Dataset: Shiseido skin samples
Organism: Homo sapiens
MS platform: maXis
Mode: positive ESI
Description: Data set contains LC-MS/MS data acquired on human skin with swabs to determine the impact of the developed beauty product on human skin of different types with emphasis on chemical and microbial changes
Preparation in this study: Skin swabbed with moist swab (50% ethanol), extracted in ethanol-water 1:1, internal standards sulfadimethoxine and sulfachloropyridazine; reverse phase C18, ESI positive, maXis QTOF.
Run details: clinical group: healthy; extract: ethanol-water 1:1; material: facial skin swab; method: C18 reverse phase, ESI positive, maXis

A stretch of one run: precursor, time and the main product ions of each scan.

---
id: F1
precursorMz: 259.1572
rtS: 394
m_z: [95.0849, 138.0306, 140.0426, 187.0304, 205.0348, 223.0481, 224.9053, 232.8482, 249.9365, 259.1581]
h: [287, 238, 351, 319, 541, 295, 330, 246, 332, 999]

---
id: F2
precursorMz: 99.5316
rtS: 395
m_z: [79.0171, 88.0220, 91.0279, 97.0305]
h: [509, 710, 380, 999]

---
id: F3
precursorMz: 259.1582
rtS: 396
m_z: [140.0405, 149.0431, 153.1498, 161.0642, 219.0507, 220.9503, 223.0495, 230.9406, 250.1501, 259.1575]
h: [836, 136, 160, 152, 125, 127, 214, 115, 203, 999]

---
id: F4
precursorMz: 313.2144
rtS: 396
m_z: [150.1318, 233.0657, 286.1694, 287.1941, 289.1994, 294.8897, 294.9244, 311.2006, 311.7014, 313.2119]
h: [48, 54, 48, 73, 58, 64, 52, 153, 246, 999]

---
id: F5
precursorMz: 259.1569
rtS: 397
m_z: [128.9863, 140.0438, 162.9357, 185.0464, 190.0006, 205.0362, 216.9526, 223.0477, 240.1358, 259.1583]
h: [165, 136, 112, 127, 140, 72, 110, 410, 130, 999]

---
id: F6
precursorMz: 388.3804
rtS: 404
m_z: [133.0909, 206.8794, 239.2348, 326.3393, 327.3490, 332.8551, 372.8810, 386.4013, 386.8802, 388.3772]
h: [99, 120, 176, 235, 157, 221, 113, 188, 202, 999]

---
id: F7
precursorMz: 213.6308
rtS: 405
m_z: [81.0742, 131.0027, 141.0555, 149.0155, 167.0188, 193.1160, 193.9428, 202.1223, 210.9614, 211.1274]
h: [352, 533, 247, 388, 984, 385, 295, 999, 283, 466]

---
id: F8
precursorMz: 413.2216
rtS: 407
m_z: [270.1089, 293.1772, 311.1895, 312.1923, 329.1992, 334.2197, 351.2574, 367.2151, 403.2332, 413.2270]
h: [222, 398, 999, 232, 794, 254, 347, 343, 240, 851]

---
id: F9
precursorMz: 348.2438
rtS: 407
m_z: [109.0791, 138.1339, 180.1778, 205.0741, 244.0617, 294.1801, 296.8404, 308.9088, 317.2002, 330.2766]
h: [653, 658, 476, 999, 588, 506, 688, 747, 482, 623]

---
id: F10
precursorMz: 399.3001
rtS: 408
m_z: [148.0616, 171.1170, 214.9229, 307.8446, 309.1574, 312.9064, 339.2654, 340.2683, 340.3527, 359.2435]
h: [90, 83, 133, 93, 86, 83, 999, 223, 208, 85]

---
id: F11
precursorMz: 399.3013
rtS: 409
m_z: [151.1076, 166.9311, 205.9211, 223.9302, 299.9079, 310.9166, 320.8799, 339.2689, 389.8749, 399.3047]
h: [181, 211, 221, 200, 188, 190, 191, 999, 195, 625]

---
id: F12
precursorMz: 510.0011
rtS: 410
m_z: [87.0407, 89.0592, 233.1764, 247.9278, 396.2609, 448.4776, 451.7290, 486.1664, 507.4962, 507.9862]
h: [407, 831, 440, 377, 456, 377, 442, 367, 999, 413]

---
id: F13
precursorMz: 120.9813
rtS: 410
m_z: [84.9583, 84.9826, 102.9695, 120.9803]
h: [413, 167, 777, 999]

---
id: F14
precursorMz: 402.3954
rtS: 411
m_z: [132.1002, 317.1993, 318.2021, 335.2105, 340.3577, 341.3579, 387.3158, 400.3105, 400.3731, 402.3927]
h: [28, 95, 59, 72, 273, 62, 86, 28, 54, 999]

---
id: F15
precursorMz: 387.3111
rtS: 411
m_z: [75.0435, 131.0729, 132.0708, 239.2371, 240.1473, 241.9400, 261.1146, 326.3303, 368.3946, 368.8839]
h: [574, 999, 442, 844, 706, 488, 666, 454, 597, 442]

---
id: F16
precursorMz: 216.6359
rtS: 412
m_z: [125.1337, 131.0011, 167.0338, 180.9409, 187.1300, 196.1240, 197.1318, 215.0876]
h: [385, 609, 614, 545, 262, 999, 614, 395]

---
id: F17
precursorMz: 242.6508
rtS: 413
m_z: [97.1063, 121.0303, 205.0392, 222.1379, 223.0458, 223.2083, 231.1358, 231.1553, 240.1445, 240.9305]
h: [402, 525, 876, 370, 999, 660, 394, 538, 621, 776]

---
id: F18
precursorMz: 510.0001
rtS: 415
m_z: [133.0878, 221.1431, 233.0632, 247.9344, 262.1255, 327.2028, 437.8863, 498.4868, 498.9997, 507.5046]
h: [306, 313, 362, 294, 331, 341, 290, 999, 360, 782]

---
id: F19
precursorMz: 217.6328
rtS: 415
m_z: [85.9616, 118.9996, 130.9996, 149.0121, 152.9538, 153.0041, 167.0182, 191.9381, 201.0861, 216.0819]
h: [473, 535, 911, 999, 412, 345, 453, 504, 525, 504]

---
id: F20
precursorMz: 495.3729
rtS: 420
m_z: [115.0742, 209.0475, 255.2313, 285.1692, 303.1853, 328.0798, 374.8034, 475.5214, 479.3259, 495.3708]
h: [276, 230, 315, 391, 918, 257, 315, 240, 999, 334]

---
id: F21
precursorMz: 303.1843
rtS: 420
m_z: [85.0975, 152.9525, 220.0359, 257.2233, 267.1624, 281.9276, 285.1720, 301.1347, 301.1950, 303.1853]
h: [88, 118, 83, 87, 116, 107, 218, 85, 55, 999]

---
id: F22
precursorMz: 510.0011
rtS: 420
m_z: [133.0838, 177.1100, 341.6873, 394.4827, 419.8761, 441.2863, 453.9356, 498.4929, 507.4903, 508.0017]
h: [560, 401, 259, 252, 244, 241, 366, 580, 999, 479]

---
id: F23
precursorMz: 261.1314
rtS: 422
m_z: [92.0176, 194.9066, 209.1349, 215.0546, 229.0320, 230.9996, 232.9248, 257.9182, 261.1311]
h: [25, 88, 155, 124, 180, 47, 137, 115, 999]

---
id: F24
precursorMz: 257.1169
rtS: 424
m_z: [97.0963, 149.0393, 199.9002, 204.0264, 205.0471, 238.0817, 239.9325, 243.0554, 246.1125, 253.0303]
h: [578, 632, 605, 999, 652, 605, 720, 924, 646, 700]

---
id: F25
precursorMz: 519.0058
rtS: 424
m_z: [89.0606, 133.0867, 150.9671, 175.0926, 221.1484, 233.1610, 283.1732, 303.1114, 495.8229, 507.4915]
h: [999, 257, 259, 520, 319, 238, 362, 266, 252, 783]

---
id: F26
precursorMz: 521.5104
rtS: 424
m_z: [89.0559, 133.0831, 146.0972, 177.1151, 189.1023, 251.0775, 262.1177, 411.4728, 498.4836, 507.5011]
h: [526, 322, 344, 288, 285, 413, 359, 261, 325, 999]

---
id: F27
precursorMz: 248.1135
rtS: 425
m_z: [95.0876, 163.0853, 181.9194, 186.1282, 212.1349, 216.2620, 216.7975, 221.1581, 222.0311, 244.0820]
h: [410, 305, 261, 421, 999, 243, 316, 312, 301, 258]

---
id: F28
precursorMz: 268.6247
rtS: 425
m_z: [95.0916, 160.0313, 204.0213, 224.0619, 228.1029, 230.9298, 238.0737, 252.0819, 257.0560, 257.1192]
h: [560, 548, 445, 439, 451, 999, 585, 475, 621, 682]

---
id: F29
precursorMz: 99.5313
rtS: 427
m_z: [82.0119, 88.0221, 91.0279, 97.0293]
h: [205, 999, 257, 633]

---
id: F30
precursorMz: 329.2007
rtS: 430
m_z: [97.1119, 113.0626, 239.2329, 259.1249, 293.1776, 295.2140, 311.1883, 312.1923, 313.2717, 329.2006]
h: [83, 75, 170, 199, 92, 69, 999, 153, 175, 557]

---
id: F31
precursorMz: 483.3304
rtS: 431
m_z: [89.0598, 162.1040, 177.1530, 238.1661, 291.3313, 353.2648, 453.3130, 481.2607, 481.3682, 483.3298]
h: [27, 29, 28, 28, 28, 28, 27, 34, 37, 999]

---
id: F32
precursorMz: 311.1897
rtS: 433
m_z: [120.0943, 155.0885, 167.1079, 213.1876, 273.1479, 277.1567, 278.9269, 293.1735, 309.1202, 311.1857]
h: [183, 206, 190, 146, 164, 217, 144, 316, 150, 999]

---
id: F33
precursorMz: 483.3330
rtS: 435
m_z: [135.1150, 175.1315, 263.1620, 310.8685, 313.1986, 412.2263, 465.8355, 467.3107, 481.3669, 483.3287]
h: [54, 44, 45, 48, 53, 43, 45, 60, 81, 999]

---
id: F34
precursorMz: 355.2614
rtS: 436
m_z: [116.0692, 124.1220, 217.1522, 265.2512, 296.2925, 321.8763, 335.3951, 337.1992, 338.8752, 355.2615]
h: [59, 78, 83, 100, 85, 62, 62, 71, 80, 999]

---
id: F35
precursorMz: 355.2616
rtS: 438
m_z: [236.1545, 265.2567, 281.1840, 309.9066, 319.1883, 335.1696, 337.2056, 339.2380, 353.2833, 355.2617]
h: [64, 111, 66, 83, 70, 82, 571, 74, 72, 999]

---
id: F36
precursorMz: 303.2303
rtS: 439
m_z: [97.1061, 187.0260, 231.0853, 259.1281, 263.2396, 269.9141, 281.1852]
h: [964, 801, 976, 906, 999, 988, 952]

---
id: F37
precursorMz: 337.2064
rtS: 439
m_z: [84.0848, 131.0034, 149.0101, 166.9310, 179.0338, 223.0270, 271.1235, 319.1943, 329.8843, 337.2067]
h: [48, 56, 41, 63, 45, 49, 52, 302, 41, 999]

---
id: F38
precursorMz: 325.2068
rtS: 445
m_z: [98.9842, 207.0479, 216.8889, 233.0724, 271.1232, 290.8799, 294.9855, 307.1933, 310.9005, 325.2043]
h: [125, 106, 66, 76, 62, 132, 61, 200, 121, 999]

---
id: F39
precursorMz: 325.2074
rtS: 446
m_z: [175.0775, 179.1859, 223.1054, 241.1093, 273.1341, 281.1329, 290.8960, 307.1944, 308.9079, 325.2078]
h: [168, 121, 130, 103, 132, 97, 65, 146, 81, 999]

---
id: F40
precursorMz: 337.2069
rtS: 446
m_z: [95.0840, 160.0512, 176.1539, 204.0616, 283.2173, 289.1398, 319.1937, 335.2068, 335.2500, 337.2067]
h: [171, 244, 133, 176, 180, 150, 184, 128, 158, 999]

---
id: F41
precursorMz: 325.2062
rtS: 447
m_z: [111.1209, 201.0597, 235.0834, 247.9052, 268.8711, 302.1710, 307.1979, 314.3908, 323.2473, 325.2030]
h: [131, 81, 97, 148, 118, 81, 241, 97, 94, 999]

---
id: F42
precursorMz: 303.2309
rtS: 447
m_z: [109.0966, 156.9643, 211.1718, 243.1302, 247.0798, 262.1624, 267.2725, 268.8951, 272.9291, 286.9560]
h: [565, 914, 725, 895, 725, 999, 659, 716, 603, 650]

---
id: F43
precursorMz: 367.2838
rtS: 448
m_z: [101.0596, 176.9924, 193.9478, 195.1776, 247.0913, 301.1683, 319.1969, 346.1711, 365.2232, 367.2881]
h: [227, 270, 275, 225, 202, 239, 323, 199, 191, 999]

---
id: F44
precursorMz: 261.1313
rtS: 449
m_z: [205.9177, 212.9209, 213.0122, 238.1497, 244.9291, 261.1335]
h: [174, 121, 136, 148, 196, 999]

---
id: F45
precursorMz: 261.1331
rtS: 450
m_z: [138.1053, 220.9083, 239.0828, 243.0915, 243.9186, 261.1334]
h: [95, 102, 39, 70, 94, 999]

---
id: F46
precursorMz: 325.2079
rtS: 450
m_z: [210.0059, 210.0837, 298.8976, 305.3324, 305.9792, 307.1954, 321.8749, 325.2091]
h: [41, 236, 124, 80, 172, 309, 46, 999]

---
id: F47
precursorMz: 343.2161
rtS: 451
m_z: [167.9165, 237.0487, 272.8782, 290.8931, 291.2212, 307.1956, 310.2934, 323.2144, 325.1984, 326.2063]
h: [435, 313, 408, 282, 380, 596, 270, 278, 999, 607]

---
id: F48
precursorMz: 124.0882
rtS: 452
m_z: [124.0364, 124.0878]
h: [251, 999]

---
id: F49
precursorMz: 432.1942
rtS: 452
m_z: [222.1570, 224.0681, 239.0839, 259.0359, 301.0546, 330.0877, 342.3144, 369.8806, 412.3148, 432.1919]
h: [140, 224, 148, 152, 165, 163, 213, 140, 149, 999]

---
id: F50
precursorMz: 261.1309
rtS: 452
m_z: [177.0987, 243.2313, 261.1296]
h: [37, 82, 999]

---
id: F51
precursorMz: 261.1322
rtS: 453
m_z: [149.0087, 231.9216, 237.8891, 242.8443, 261.1301]
h: [99, 110, 22, 28, 999]

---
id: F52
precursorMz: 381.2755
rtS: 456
m_z: [218.0985, 250.8589, 268.8786, 295.1992, 313.2219, 319.1447, 331.2244, 352.2285, 379.2810, 381.2755]
h: [90, 63, 57, 65, 60, 49, 141, 63, 95, 999]

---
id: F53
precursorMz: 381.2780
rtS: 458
m_z: [267.1740, 277.0727, 285.1406, 293.1687, 316.8661, 331.2141, 350.9836, 353.2199, 363.3095, 381.2802]
h: [113, 86, 80, 104, 77, 50, 136, 59, 73, 999]

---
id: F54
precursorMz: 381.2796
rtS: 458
m_z: [81.0676, 227.1421, 268.8541, 334.8680, 335.3785, 338.9272, 339.2168, 365.1391, 365.3169, 381.2813]
h: [64, 57, 57, 71, 113, 77, 62, 92, 69, 999]

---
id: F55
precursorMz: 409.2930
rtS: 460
m_z: [164.1021, 178.1240, 220.1682, 250.2047, 339.8597, 371.2212, 389.1982, 393.1972, 398.6721, 409.2934]
h: [44, 59, 32, 45, 47, 33, 32, 29, 35, 999]

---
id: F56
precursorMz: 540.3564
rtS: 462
m_z: [117.0910, 124.0832, 133.0908, 166.0958, 261.1561, 471.3944, 508.0035, 508.3246, 509.4904, 540.3555]
h: [189, 125, 142, 114, 133, 147, 197, 128, 117, 999]

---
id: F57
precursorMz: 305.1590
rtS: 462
m_z: [99.0899, 177.1251, 261.1129, 284.9875, 305.1569]
h: [152, 105, 132, 30, 999]

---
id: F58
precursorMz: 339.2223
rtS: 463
m_z: [153.1259, 170.9981, 185.0775, 222.0907, 273.1285, 319.1685, 320.9165, 321.2063, 337.1041, 339.2198]
h: [80, 119, 79, 60, 77, 93, 56, 165, 90, 999]

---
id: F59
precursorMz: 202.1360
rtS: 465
m_z: [113.0455, 171.9755, 186.1004]
h: [209, 407, 999]

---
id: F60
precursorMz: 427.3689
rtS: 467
m_z: [110.0958, 123.1123, 135.1178, 149.1326, 153.0995, 203.1739, 229.1934, 243.2137, 384.3563, 427.3686]
h: [105, 159, 113, 140, 192, 127, 169, 112, 114, 999]

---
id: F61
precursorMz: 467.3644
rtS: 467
m_z: [173.1664, 314.8492, 346.1947, 396.8054, 407.3274, 407.3673, 408.3314, 465.2173, 465.3212, 467.3600]
h: [109, 128, 128, 157, 999, 142, 113, 144, 460, 567]

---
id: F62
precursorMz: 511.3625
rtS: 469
m_z: [231.0271, 254.9251, 287.0796, 313.1115, 397.4830, 404.9862, 498.4913, 509.3460, 509.3827, 511.3582]
h: [125, 107, 133, 112, 231, 108, 140, 167, 112, 999]

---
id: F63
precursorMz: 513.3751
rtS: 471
m_z: [99.0821, 228.0945, 322.8650, 387.1405, 392.8854, 457.1980, 508.0014, 511.3565, 511.5515, 513.3760]
h: [38, 38, 53, 44, 48, 36, 60, 323, 43, 999]

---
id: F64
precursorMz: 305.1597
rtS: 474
m_z: [214.8920, 250.0443, 271.9333, 289.2563, 305.1600]
h: [106, 28, 156, 85, 999]

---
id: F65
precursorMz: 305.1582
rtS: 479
m_z: [296.0787, 303.1366, 305.1601]
h: [187, 506, 999]

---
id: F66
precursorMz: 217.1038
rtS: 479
m_z: [122.0727, 149.9293, 156.9617, 200.9247, 217.1053]
h: [214, 31, 253, 257, 999]

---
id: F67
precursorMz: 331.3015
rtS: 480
m_z: [84.9985, 91.0554, 149.0983, 164.1158, 257.2507, 271.8940, 276.8794, 295.2791, 313.2787]
h: [193, 677, 279, 720, 827, 709, 440, 602, 999]

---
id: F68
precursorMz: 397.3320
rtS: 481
m_z: [152.0662, 200.0456, 310.9154, 323.2241, 350.8545, 353.2306, 377.8630, 395.1808, 395.3051, 397.3277]
h: [180, 116, 130, 141, 155, 95, 96, 161, 141, 999]

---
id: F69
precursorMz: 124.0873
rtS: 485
m_z: [123.0925, 123.9668, 124.0371, 124.0884, 124.1304]
h: [54, 47, 182, 999, 14]

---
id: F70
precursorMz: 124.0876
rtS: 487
m_z: [119.5861, 124.0871]
h: [13, 999]

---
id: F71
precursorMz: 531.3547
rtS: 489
m_z: [121.1043, 227.2009, 229.2001, 419.9984, 448.7279, 452.8122, 507.5052, 508.9961, 528.3947, 531.3483]
h: [189, 169, 258, 137, 135, 187, 162, 211, 162, 999]

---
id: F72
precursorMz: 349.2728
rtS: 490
m_z: [314.2966, 331.3046, 333.2823, 349.2730]
h: [160, 999, 613, 813]

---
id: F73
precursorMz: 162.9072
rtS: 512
m_z: [115.9651, 162.9077]
h: [218, 999]

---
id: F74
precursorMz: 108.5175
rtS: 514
m_z: [77.9859]
h: [999]

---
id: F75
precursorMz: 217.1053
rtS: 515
m_z: [200.9195, 217.1027]
h: [999, 774]

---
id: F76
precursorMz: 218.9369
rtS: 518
m_z: [107.0619, 113.8465, 157.1049, 161.0197, 200.0865, 200.9274, 202.1138, 218.9378]
h: [437, 68, 42, 258, 243, 999, 137, 608]

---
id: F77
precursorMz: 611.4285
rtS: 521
m_z: [225.2614, 350.1730, 382.8429, 414.7667, 468.3714, 545.7025, 548.7081, 550.7333, 608.9915, 611.4230]
h: [73, 75, 99, 75, 69, 81, 89, 65, 72, 999]

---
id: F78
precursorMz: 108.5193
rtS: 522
m_z: [89.0061, 100.9587]
h: [889, 999]

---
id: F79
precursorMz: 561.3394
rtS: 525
m_z: [171.0256, 327.2535, 328.2560, 417.7244, 468.8318, 493.3541, 494.3526, 495.3651, 516.7601, 559.5222]
h: [42, 280, 94, 40, 44, 999, 331, 85, 63, 61]

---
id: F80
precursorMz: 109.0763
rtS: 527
m_z: [108.5177, 109.0755, 109.1273]
h: [273, 999, 72]

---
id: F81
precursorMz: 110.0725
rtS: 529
m_z: [99.5064, 110.0711]
h: [132, 999]

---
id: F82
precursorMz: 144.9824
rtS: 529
m_z: [121.9653, 144.9827]
h: [999, 753]

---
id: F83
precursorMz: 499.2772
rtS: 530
m_z: [180.9136, 226.2317, 230.1555, 294.9336, 322.8658, 390.8560, 409.2486, 443.1111, 497.2449, 499.2760]
h: [206, 203, 225, 276, 513, 234, 261, 243, 228, 999]

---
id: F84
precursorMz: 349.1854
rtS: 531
m_z: [80.0493, 140.9509, 163.0917, 182.0618, 255.2356, 280.8779, 293.8146, 349.1838]
h: [146, 291, 93, 76, 52, 221, 55, 999]

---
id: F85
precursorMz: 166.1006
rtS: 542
m_z: [124.0849, 125.0852, 148.0853, 166.1004]
h: [211, 182, 293, 999]

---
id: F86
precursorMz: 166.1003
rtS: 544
m_z: [80.9480, 93.0686, 109.0798, 124.0880, 166.0992]
h: [171, 111, 331, 319, 999]

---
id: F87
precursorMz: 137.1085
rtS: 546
m_z: [136.0837, 137.1085]
h: [768, 999]

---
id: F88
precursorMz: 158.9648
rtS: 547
m_z: [90.9780]
h: [999]

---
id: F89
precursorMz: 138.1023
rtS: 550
m_z: [110.0931, 111.6245, 138.1051]
h: [220, 179, 999]

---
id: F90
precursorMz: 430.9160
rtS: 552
m_z: [99.1166, 106.0385, 158.9635, 182.8982, 226.9487, 259.1184, 260.9009, 292.9832, 322.8708, 429.2214]
h: [284, 207, 330, 250, 999, 310, 207, 244, 230, 359]

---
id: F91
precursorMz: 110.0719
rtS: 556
m_z: [99.5107, 108.5164, 110.0739]
h: [196, 248, 999]

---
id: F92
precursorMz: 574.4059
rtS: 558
m_z: [85.0995, 203.1261, 328.2683, 438.8291, 459.8578, 460.8138, 493.2909, 571.7098, 572.0272, 574.4003]
h: [193, 179, 207, 219, 191, 328, 163, 227, 191, 999]

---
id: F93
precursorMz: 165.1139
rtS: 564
m_z: [80.9486, 122.0938, 146.1007, 149.0804, 165.1114]
h: [168, 202, 73, 331, 999]

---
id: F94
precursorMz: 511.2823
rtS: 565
m_z: [90.9748, 104.9706, 142.9378, 160.9492, 330.8522, 341.8652, 463.7679, 508.3627, 508.8709, 511.2840]
h: [43, 36, 999, 128, 47, 39, 38, 76, 47, 194]

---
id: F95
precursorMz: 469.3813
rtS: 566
m_z: [304.9813, 344.8154, 362.8106, 402.8804, 404.9748, 421.8111, 422.7852, 422.7992, 467.4152, 469.3839]
h: [171, 166, 176, 153, 194, 173, 181, 209, 158, 999]

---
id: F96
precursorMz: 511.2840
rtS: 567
m_z: [142.9388, 143.9435, 160.9464, 206.1194, 238.0166, 244.8883, 322.8597, 474.1607, 508.3658, 511.2781]
h: [999, 59, 95, 57, 45, 62, 50, 45, 95, 260]

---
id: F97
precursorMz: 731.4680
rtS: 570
m_z: [169.1943, 226.9791, 460.8262, 549.3444, 630.0162, 663.4753, 664.4852, 665.4852, 708.1203, 728.5247]
h: [74, 90, 64, 62, 67, 999, 344, 112, 81, 72]

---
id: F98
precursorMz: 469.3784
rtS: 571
m_z: [226.9819, 287.1884, 344.0958, 352.9279, 357.2720, 358.9496, 362.8156, 401.1620, 440.8131, 469.3812]
h: [63, 95, 54, 72, 71, 82, 103, 68, 57, 999]

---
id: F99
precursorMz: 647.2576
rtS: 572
m_z: [80.9468, 164.9200, 232.9095, 278.9165, 285.1822, 385.2547, 422.8197, 577.4911, 645.4932, 647.2553]
h: [146, 300, 999, 204, 186, 138, 138, 120, 130, 539]

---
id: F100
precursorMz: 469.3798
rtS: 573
m_z: [240.9147, 287.1720, 344.8087, 345.2084, 362.8167, 366.1855, 420.7915, 427.9605, 440.8171, 469.3773]
h: [183, 171, 99, 199, 97, 123, 314, 183, 103, 999]
